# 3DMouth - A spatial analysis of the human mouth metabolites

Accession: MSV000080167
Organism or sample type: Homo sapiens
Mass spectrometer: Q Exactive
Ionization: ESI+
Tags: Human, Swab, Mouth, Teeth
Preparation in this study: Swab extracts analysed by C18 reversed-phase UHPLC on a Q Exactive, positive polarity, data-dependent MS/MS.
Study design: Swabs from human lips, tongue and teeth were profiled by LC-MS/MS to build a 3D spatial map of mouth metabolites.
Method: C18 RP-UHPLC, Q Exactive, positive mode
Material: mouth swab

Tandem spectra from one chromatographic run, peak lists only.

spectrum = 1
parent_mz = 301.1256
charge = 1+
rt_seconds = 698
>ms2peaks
x 136.0626 | rel 6
x 140.0693 | rel 6
x 195.8966 | rel 12
x 206.8904 | rel 27
x 213.9090 | rel 16
x 224.8981 | rel 49
x 233.8760 | rel 6
x 250.8443 | rel 6
x 251.8852 | rel 53
x 254.8520 | rel 22
x 256.8532 | rel 14
x 267.8999 | rel 5
x 268.8564 | rel 23
x 269.8545 | rel 8
x 277.8686 | rel 16
x 278.8768 | rel 16
x 279.8791 | rel 6
x 301.1258 | rel 100

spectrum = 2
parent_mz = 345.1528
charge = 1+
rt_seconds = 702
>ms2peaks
x 111.0449 | rel 3
x 114.0319 | rel 2
x 155.0705 | rel 19
x 173.0696 | rel 3
x 173.0833 | rel 14
x 217.1095 | rel 3
x 223.0056 | rel 3
x 286.2976 | rel 3
x 294.8728 | rel 12
x 309.8600 | rel 5
x 322.8626 | rel 17
x 345.1519 | rel 100

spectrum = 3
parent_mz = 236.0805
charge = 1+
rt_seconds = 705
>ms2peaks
x 111.0455 | rel 2
x 155.0702 | rel 15
x 163.0277 | rel 6
x 169.9328 | rel 19
x 173.0830 | rel 4
x 181.0407 | rel 2
x 183.9120 | rel 20
x 185.9279 | rel 6
x 193.0971 | rel 4
x 195.9138 | rel 2
x 201.9227 | rel 23
x 203.9383 | rel 20
x 213.9225 | rel 100
x 214.0888 | rel 5
x 214.9229 | rel 9
x 219.9330 | rel 11
x 231.9330 | rel 16
x 236.0806 | rel 17

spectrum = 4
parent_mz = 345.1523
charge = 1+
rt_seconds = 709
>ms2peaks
x 75.9642 | rel 2
x 83.9937 | rel 2
x 118.0732 | rel 2
x 155.0721 | rel 15
x 173.0834 | rel 13
x 217.1094 | rel 3
x 294.8709 | rel 5
x 322.8671 | rel 8
x 323.8717 | rel 3
x 345.1519 | rel 100

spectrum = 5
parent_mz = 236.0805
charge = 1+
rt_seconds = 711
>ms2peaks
x 111.0443 | rel 5
x 155.0702 | rel 18
x 163.0277 | rel 9
x 169.9329 | rel 21
x 173.0817 | rel 5
x 181.0643 | rel 3
x 183.9120 | rel 20
x 185.9277 | rel 7
x 193.0997 | rel 3
x 201.9227 | rel 24
x 203.9384 | rel 21
x 213.8943 | rel 4
x 213.9226 | rel 100
x 214.0854 | rel 7
x 214.9227 | rel 9
x 219.9331 | rel 12
x 231.9332 | rel 18
x 236.0804 | rel 23

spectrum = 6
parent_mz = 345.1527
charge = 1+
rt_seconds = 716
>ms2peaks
x 84.9610 | rel 2
x 111.0448 | rel 2
x 155.0702 | rel 16
x 173.0833 | rel 7
x 217.1103 | rel 3
x 237.7618 | rel 2
x 267.8853 | rel 2
x 294.8689 | rel 3
x 309.8612 | rel 2
x 322.8633 | rel 15
x 345.1516 | rel 100

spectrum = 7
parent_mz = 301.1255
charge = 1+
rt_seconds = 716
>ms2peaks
x 84.9612 | rel 3
x 154.8008 | rel 4
x 155.0725 | rel 4
x 206.8892 | rel 4
x 213.9109 | rel 3
x 224.9019 | rel 12
x 251.8892 | rel 13
x 254.8518 | rel 11
x 254.8914 | rel 3
x 256.8538 | rel 4
x 301.1252 | rel 100

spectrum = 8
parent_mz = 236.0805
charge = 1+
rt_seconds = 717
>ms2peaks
x 111.0444 | rel 4
x 155.0701 | rel 19
x 163.0276 | rel 7
x 169.9328 | rel 22
x 173.0808 | rel 4
x 181.0408 | rel 3
x 183.9121 | rel 20
x 185.9272 | rel 5
x 193.1000 | rel 3
x 201.9226 | rel 26
x 203.9384 | rel 23
x 213.8939 | rel 3
x 213.9225 | rel 100
x 214.0855 | rel 7
x 214.9261 | rel 7
x 219.9332 | rel 11
x 231.9330 | rel 17
x 236.0802 | rel 24
